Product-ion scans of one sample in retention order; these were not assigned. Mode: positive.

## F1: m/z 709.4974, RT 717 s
112.1110 <7>  116.0794 <8>  118.0892 <16>  125.1338 <7>  130.0937 <9>  184.0722 <9>  218.1265 <9>  296.1632 <7>  296.2317 <8>  356.2315 <8>  358.2585 <7>  395.1707 <8>  432.2189 <7>  597.4802 <8>  641.5089 <100>  642.5217 <18>  673.5089 <8>  706.1867 <8>

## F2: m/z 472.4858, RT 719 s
109.0757 <10>  114.0919 <11>  119.0886 <10>  121.0949 <11>  130.1595 <12>  141.0724 <12>  172.1091 <12>  240.2703 <19>  241.2763 <10>  254.2820 <12>  259.1150 <12>  429.3327 <11>  451.5017 <11>  469.5162 <18>  469.5507 <13>  470.4699 <13>  470.5199 <19>  472.4880 <100>

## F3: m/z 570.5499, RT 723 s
132.1582 <8>  152.0786 <9>  163.0767 <11>  256.2659 <8>  264.2610 <8>  266.2709 <8>  283.2610 <28>  286.3063 <12>  287.3180 <8>  311.2933 <100>  312.3004 <30>  312.3312 <15>  370.3180 <9>  384.3504 <8>  412.0795 <8>  492.5008 <8>  506.5763 <10>  568.5661 <19>

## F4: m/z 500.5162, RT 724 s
123.0846 <7>  135.1179 <7>  136.1203 <6>  216.1196 <7>  244.2648 <6>  254.2828 <6>  287.3313 <7>  295.1510 <6>  295.3218 <6>  433.3555 <6>  439.1311 <7>  465.5105 <6>  485.2436 <7>  497.5711 <48>  497.6530 <6>  498.1725 <6>  498.5739 <18>  500.5165 <100>

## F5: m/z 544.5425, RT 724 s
105.0687 <13>  121.0881 <14>  179.1717 <13>  185.1195 <15>  239.1345 <11>  245.1169 <15>  282.2811 <13>  284.2932 <13>  425.4054 <13>  426.4023 <11>  455.4262 <12>  487.4312 <12>  523.5253 <13>  528.5406 <19>  541.5522 <50>  541.6000 <29>  542.5604 <100>  544.5364 <49>

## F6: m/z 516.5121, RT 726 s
121.1030 <23>  251.1703 <19>  254.2420 <27>  261.1733 <19>  266.1605 <25>  266.2772 <21>  268.2825 <21>  270.3139 <32>  271.3061 <22>  282.3061 <19>  287.3003 <24>  324.3328 <23>  476.2350 <23>  513.5859 <46>  514.3016 <25>  514.4313 <41>  514.4639 <20>  514.5311 <100>

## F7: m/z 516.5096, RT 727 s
95.0831 <13>  109.1025 <12>  147.0053 <12>  158.9625 <15>  201.1676 <16>  245.1216 <17>  259.2745 <14>  286.3079 <14>  301.1408 <13>  310.3030 <12>  317.2046 <14>  370.3675 <13>  468.2511 <13>  486.4926 <13>  495.5626 <12>  513.3862 <12>  513.5698 <18>  514.5369 <100>

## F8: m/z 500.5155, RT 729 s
141.0908 <6>  157.0432 <6>  165.0548 <8>  165.0905 <7>  172.1450 <7>  207.1232 <7>  254.0637 <7>  255.2831 <7>  289.2109 <6>  367.4116 <9>  439.1429 <7>  472.9206 <7>  496.5845 <7>  497.5736 <77>  498.3625 <7>  498.3962 <10>  498.5673 <19>  500.5187 <100>

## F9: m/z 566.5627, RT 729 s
121.0988 <13>  165.0778 <14>  191.1394 <13>  242.2817 <13>  254.2823 <25>  279.0746 <16>  284.2855 <36>  286.3090 <20>  291.1445 <15>  311.2945 <31>  312.3193 <17>  483.5409 <14>  506.5599 <17>  522.5511 <17>  564.5225 <21>  564.5959 <22>  564.6370 <27>  566.5688 <100>

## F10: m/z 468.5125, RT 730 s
164.9299 <6>  217.0792 <5>  228.7786 <6>  240.2676 <23>  242.2829 <5>  244.2611 <8>  254.2842 <13>  258.2806 <11>  259.2776 <5>  268.3014 <11>  272.2855 <5>  283.9546 <5>  313.3358 <7>  450.5073 <9>  451.5102 <5>  452.5092 <6>  466.5314 <100>  468.5127 <75>

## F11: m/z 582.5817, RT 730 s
177.0915 <12>  254.2860 <22>  255.2912 <30>  268.3053 <11>  297.3270 <11>  298.3048 <60>  311.2556 <11>  311.2917 <36>  313.3112 <14>  327.3213 <12>  339.3314 <11>  520.5753 <21>  521.5853 <18>  522.5825 <11>  538.5803 <15>  561.5627 <19>  580.5820 <15>  582.5797 <100>

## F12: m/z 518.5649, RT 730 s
130.1615 <26>  139.1309 <16>  181.1274 <17>  209.0821 <21>  240.2640 <33>  256.2519 <17>  266.2789 <25>  270.2744 <22>  270.3145 <79>  271.3220 <16>  280.2539 <31>  281.1910 <19>  312.0211 <20>  325.3354 <16>  395.1897 <16>  516.4453 <20>  516.5102 <22>  518.5660 <100>

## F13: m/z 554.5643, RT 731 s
254.2836 <31>  255.2839 <38>  257.2684 <18>  264.2658 <26>  268.2941 <24>  282.2716 <20>  282.3127 <51>  296.3272 <20>  464.5236 <31>  492.5490 <24>  495.5615 <26>  506.5678 <40>  507.5693 <51>  534.5632 <42>  535.5641 <19>  536.5690 <23>  552.6034 <47>  554.5682 <100>

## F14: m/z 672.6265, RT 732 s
121.0816 <11>  132.1011 <10>  140.1459 <12>  180.1364 <10>  199.1512 <10>  265.2627 <10>  284.2733 <10>  313.2767 <11>  351.1692 <11>  388.3321 <10>  406.4413 <11>  603.5303 <12>  615.4922 <17>  616.4945 <13>  639.6628 <11>  670.5607 <17>  670.6455 <12>  672.6254 <100>

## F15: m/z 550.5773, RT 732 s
252.2651 <30>  254.2816 <100>  264.2658 <55>  267.2674 <29>  268.2962 <82>  270.3148 <64>  282.2765 <28>  282.3147 <85>  283.3121 <37>  284.2889 <37>  492.5469 <78>  493.5559 <63>  494.5691 <29>  506.5644 <85>  519.5601 <50>  520.5740 <30>  534.5531 <81>  548.5761 <35>

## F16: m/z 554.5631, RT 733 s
254.2827 <31>  264.2623 <28>  268.3027 <32>  270.3129 <17>  282.3128 <27>  283.2786 <20>  284.2935 <16>  286.3040 <15>  287.3149 <16>  297.3001 <16>  493.5492 <20>  506.5689 <28>  507.5607 <27>  520.5726 <19>  534.5632 <31>  551.6101 <21>  552.5972 <25>  554.5660 <100>

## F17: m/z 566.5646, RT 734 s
185.9998 <15>  236.2355 <12>  267.2621 <19>  268.2759 <20>  284.2863 <19>  285.3007 <13>  291.2199 <13>  311.2905 <35>  322.3202 <23>  390.2109 <13>  431.4669 <14>  507.5617 <14>  519.5762 <14>  520.5565 <21>  563.5366 <13>  564.5239 <42>  564.6362 <22>  566.5651 <100>

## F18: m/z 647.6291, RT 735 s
109.1026 <9>  110.0682 <11>  121.1079 <7>  124.0870 <11>  125.0783 <9>  223.0185 <8>  252.2675 <25>  264.2666 <100>  265.2704 <15>  282.2766 <35>  284.2868 <11>  302.3048 <7>  410.4187 <7>  448.2264 <7>  632.6316 <20>  633.6467 <8>  645.5225 <8>  647.6266 <15>

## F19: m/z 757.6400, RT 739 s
103.1235 <5>  104.1089 <6>  134.9397 <7>  137.0934 <6>  146.9795 <5>  148.9879 <6>  184.0719 <100>  185.0767 <7>  361.3888 <6>  397.3851 <5>  494.5619 <15>  552.5090 <7>  619.5204 <5>  620.5241 <6>  687.5911 <6>  688.6189 <6>  755.6483 <7>  757.6351 <9>

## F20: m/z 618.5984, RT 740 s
150.9775 <19>  152.0958 <20>  166.0971 <31>  188.0387 <19>  264.2653 <71>  265.2757 <28>  293.1636 <23>  308.2755 <21>  310.9900 <23>  313.2753 <18>  362.2988 <57>  436.4445 <19>  494.5753 <29>  495.5762 <20>  534.5543 <30>  616.5117 <39>  616.5789 <25>  618.5993 <100>

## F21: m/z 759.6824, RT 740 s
125.0005 <4>  135.0009 <7>  146.9894 <4>  166.1014 <4>  184.0721 <100>  185.0749 <6>  252.2614 <3>  313.2764 <3>  494.5658 <21>  495.5698 <5>  621.6213 <3>  689.6121 <4>  692.6295 <4>  697.4638 <3>  698.4812 <3>  756.5519 <4>  757.6262 <5>  759.6723 <8>

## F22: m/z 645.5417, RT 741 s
105.0668 <14>  109.0798 <13>  120.0906 <14>  122.0965 <11>  124.0885 <19>  139.0819 <14>  191.1591 <13>  197.1504 <13>  215.0749 <14>  223.0986 <13>  264.2661 <22>  341.3004 <14>  362.3658 <12>  585.5109 <12>  637.5377 <12>  642.5198 <12>  643.5907 <14>  645.5442 <100>

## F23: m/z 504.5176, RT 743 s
124.0807 <12>  149.0227 <12>  153.1250 <14>  177.1687 <11>  204.1849 <16>  212.1292 <14>  256.3067 <13>  269.1496 <18>  277.1098 <15>  286.3052 <12>  289.1410 <11>  322.3135 <12>  338.1607 <13>  459.3217 <13>  501.5152 <30>  502.4462 <15>  502.5285 <41>  504.5131 <100>

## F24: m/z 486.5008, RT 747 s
124.0859 <11>  135.1158 <12>  178.1357 <12>  200.0922 <10>  214.2275 <13>  224.2404 <12>  255.2879 <10>  259.2858 <10>  260.2489 <11>  269.2472 <12>  327.1925 <10>  327.2320 <10>  371.2561 <12>  443.2907 <12>  483.2583 <12>  483.5360 <18>  484.5615 <10>  486.5047 <100>

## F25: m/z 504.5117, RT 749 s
107.0832 <10>  109.1023 <12>  134.9953 <10>  197.1304 <14>  237.1463 <10>  239.1649 <11>  242.2832 <12>  268.2915 <11>  307.1937 <11>  387.1216 <12>  457.0944 <14>  457.3849 <20>  463.3078 <11>  476.5200 <10>  500.1215 <10>  502.4518 <17>  502.5266 <10>  504.5123 <100>

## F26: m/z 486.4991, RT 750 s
104.0766 <13>  119.0838 <10>  135.1177 <16>  147.0870 <11>  151.0846 <9>  172.1111 <10>  177.1151 <12>  179.1022 <14>  254.2780 <11>  262.1855 <12>  271.2889 <12>  309.2458 <10>  322.3336 <10>  356.1817 <9>  400.3673 <9>  410.0875 <9>  483.4973 <9>  486.5016 <100>

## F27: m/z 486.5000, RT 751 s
99.0465 <8>  104.9645 <8>  124.0875 <8>  135.1175 <11>  149.0170 <10>  242.2439 <9>  254.2801 <12>  260.2754 <11>  288.2815 <9>  311.2973 <8>  348.3533 <10>  372.2854 <9>  419.2353 <8>  431.2421 <9>  484.3317 <11>  484.4306 <11>  484.5227 <14>  486.4995 <100>

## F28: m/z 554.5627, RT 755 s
254.2792 <48>  256.2562 <32>  268.2987 <26>  269.2940 <23>  282.3141 <54>  286.2993 <31>  464.5213 <18>  465.5208 <18>  492.5404 <25>  493.5597 <44>  494.5580 <68>  506.5642 <24>  507.5715 <23>  534.5568 <24>  535.5649 <16>  551.5983 <16>  552.6000 <32>  554.5641 <100>

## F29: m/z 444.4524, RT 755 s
123.1151 <7>  124.0875 <8>  125.0215 <7>  132.0480 <9>  197.0742 <7>  205.0880 <7>  261.1271 <9>  263.2000 <10>  269.2231 <8>  275.1989 <8>  293.2474 <8>  317.2495 <11>  348.1455 <8>  350.0844 <7>  401.3457 <11>  403.3594 <7>  442.4184 <6>  444.4522 <100>

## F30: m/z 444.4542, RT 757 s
109.0237 <7>  123.0428 <7>  124.0880 <7>  153.1223 <8>  158.0116 <8>  172.0828 <8>  187.1238 <9>  231.2148 <12>  239.1624 <7>  296.1357 <7>  333.2067 <8>  341.1020 <9>  352.3622 <8>  354.3614 <8>  387.1655 <9>  399.3784 <8>  442.0774 <13>  444.4545 <100>

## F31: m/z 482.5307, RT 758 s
91.0546 <11>  113.0921 <11>  178.0912 <12>  189.0108 <12>  228.2235 <12>  241.2217 <11>  242.2410 <11>  256.2734 <16>  301.1383 <13>  360.1903 <11>  371.2261 <13>  399.1808 <12>  414.2707 <12>  421.2267 <14>  425.1363 <12>  464.5241 <12>  480.5489 <100>  482.5292 <57>

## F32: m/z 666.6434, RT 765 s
109.1051 <18>  252.2671 <41>  264.2675 <100>  265.2722 <27>  266.2814 <13>  282.2736 <39>  283.2596 <12>  292.2979 <12>  297.2866 <10>  311.2859 <13>  494.5570 <15>  510.5598 <13>  538.6060 <10>  618.6360 <10>  619.6230 <10>  630.6332 <16>  663.6193 <17>  663.7535 <10>

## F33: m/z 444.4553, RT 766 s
110.0727 <6>  133.0766 <6>  148.0852 <6>  148.9719 <5>  163.0747 <6>  175.1453 <4>  181.0805 <5>  223.2002 <6>  239.0617 <6>  242.9440 <6>  255.1532 <5>  359.1612 <5>  386.2324 <6>  401.3207 <9>  401.3526 <6>  424.2762 <5>  429.2947 <5>  444.4563 <100>

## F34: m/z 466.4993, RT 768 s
132.1059 <10>  135.1183 <11>  179.0658 <9>  205.0636 <10>  214.2177 <9>  240.2694 <21>  242.2433 <12>  242.2622 <10>  254.2455 <10>  255.2894 <9>  268.2944 <9>  280.2960 <11>  299.3195 <9>  394.4010 <12>  400.9023 <9>  405.2206 <10>  450.5063 <12>  466.5010 <100>

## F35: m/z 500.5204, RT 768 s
132.1105 <11>  148.0875 <10>  179.1004 <8>  227.2604 <9>  232.0897 <9>  242.2749 <10>  271.0970 <9>  282.3098 <9>  303.1597 <9>  379.1852 <10>  453.0972 <9>  464.3288 <9>  479.5424 <9>  497.5744 <100>  498.4970 <10>  498.5694 <26>  498.6621 <9>  500.5212 <55>

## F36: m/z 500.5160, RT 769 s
118.0861 <12>  119.0537 <11>  124.0836 <12>  183.0509 <13>  215.2090 <10>  219.0580 <11>  226.9453 <10>  241.2698 <12>  243.3028 <10>  259.2747 <14>  273.3060 <11>  286.3080 <15>  296.8168 <10>  459.4530 <11>  497.5712 <100>  498.4702 <11>  498.5694 <41>  500.5163 <86>

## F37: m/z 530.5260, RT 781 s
97.0744 <29>  123.0383 <54>  133.0837 <32>  162.9978 <24>  165.0907 <30>  165.1086 <26>  176.0929 <24>  214.1310 <29>  223.0894 <31>  265.2041 <23>  486.4396 <29>  487.2467 <27>  527.2934 <25>  527.6358 <38>  528.4914 <24>  528.5430 <100>  528.6124 <27>  530.5228 <77>

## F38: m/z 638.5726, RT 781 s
95.0889 <18>  133.0852 <14>  139.1497 <14>  147.0920 <14>  247.2283 <14>  250.2601 <14>  252.2665 <18>  264.2672 <100>  265.2696 <42>  282.2833 <20>  339.2881 <93>  339.3488 <17>  340.2956 <16>  363.2817 <13>  494.5958 <17>  594.6350 <15>  603.5309 <34>  604.5333 <18>

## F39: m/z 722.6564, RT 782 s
145.9970 <13>  149.0682 <12>  184.0698 <100>  260.1633 <41>  279.2673 <13>  287.3209 <12>  361.2639 <13>  365.2961 <12>  405.2949 <11>  466.4937 <15>  510.5417 <12>  542.4863 <16>  672.2541 <12>  718.8330 <15>  719.8103 <22>  720.6510 <27>  720.8252 <15>  722.6561 <31>

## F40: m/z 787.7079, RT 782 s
110.1034 <8>  146.9762 <6>  175.1023 <7>  184.0703 <100>  185.0787 <23>  186.0694 <6>  209.2235 <5>  282.9102 <6>  339.2965 <7>  341.3106 <6>  353.2763 <6>  433.2847 <6>  510.5452 <9>  606.5824 <7>  727.6977 <7>  785.5892 <9>  785.6821 <18>  787.7059 <15>

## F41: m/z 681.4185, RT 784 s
123.1226 <17>  141.1624 <13>  147.1203 <14>  173.0730 <14>  179.1696 <13>  269.0063 <13>  282.2732 <13>  292.3044 <23>  293.3107 <14>  325.0770 <23>  377.3257 <13>  381.1263 <26>  384.1440 <13>  508.6065 <13>  537.5078 <18>  617.4981 <20>  679.5948 <15>  681.4208 <100>

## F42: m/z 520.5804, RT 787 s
177.1607 <7>  206.8923 <15>  256.9913 <7>  264.2651 <11>  265.2695 <7>  268.2938 <7>  270.3127 <13>  282.3175 <15>  284.3004 <8>  363.2333 <7>  385.1736 <7>  407.2356 <7>  473.3763 <10>  475.2986 <7>  477.8200 <7>  479.5815 <9>  518.2995 <7>  520.5807 <100>

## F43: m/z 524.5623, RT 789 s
167.1075 <12>  179.1747 <13>  185.9837 <13>  193.0771 <13>  216.9187 <13>  240.2666 <18>  254.2874 <26>  268.2946 <14>  270.3118 <14>  282.3094 <15>  286.3082 <20>  417.0018 <12>  483.2543 <12>  485.4068 <16>  506.5564 <19>  516.2966 <13>  521.5799 <15>  522.5961 <100>

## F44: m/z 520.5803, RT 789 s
140.9001 <19>  150.0948 <24>  153.1324 <27>  165.1116 <21>  169.0998 <26>  216.9129 <20>  254.2834 <22>  299.0511 <21>  303.2391 <31>  322.1457 <21>  377.1052 <22>  433.2862 <20>  460.8055 <20>  462.2532 <24>  506.5412 <21>  517.3270 <21>  518.5834 <22>  520.5813 <100>

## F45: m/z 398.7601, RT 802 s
163.0130 <25>  184.0786 <23>  213.9511 <18>  229.9953 <16>  256.0003 <24>  277.1460 <22>  295.1915 <23>  319.1926 <58>  321.2068 <30>  331.2151 <74>  333.1591 <16>  337.2015 <100>  338.2045 <25>  339.2174 <82>  340.2256 <27>  355.2104 <35>  357.2285 <21>  379.2552 <22>

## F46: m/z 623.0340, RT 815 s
196.8768 <40>  233.2231 <45>  290.9381 <39>  318.8460 <42>  319.9758 <52>  331.2065 <39>  354.9265 <42>  367.9116 <42>  374.8533 <44>  388.2809 <42>  468.4146 <40>  475.9958 <41>  478.0028 <43>  480.3036 <42>  540.0092 <87>  541.0218 <43>  602.0363 <45>  623.0256 <100>

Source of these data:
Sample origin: Homo sapiens
MS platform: maXis
Clinical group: cystic fibrosis
Material: cystic fibrosis sputum
Dose: pH 8.5
Treatment: culture in medium at set pH
Dataset: WinCF pH Experiment Dec 2015
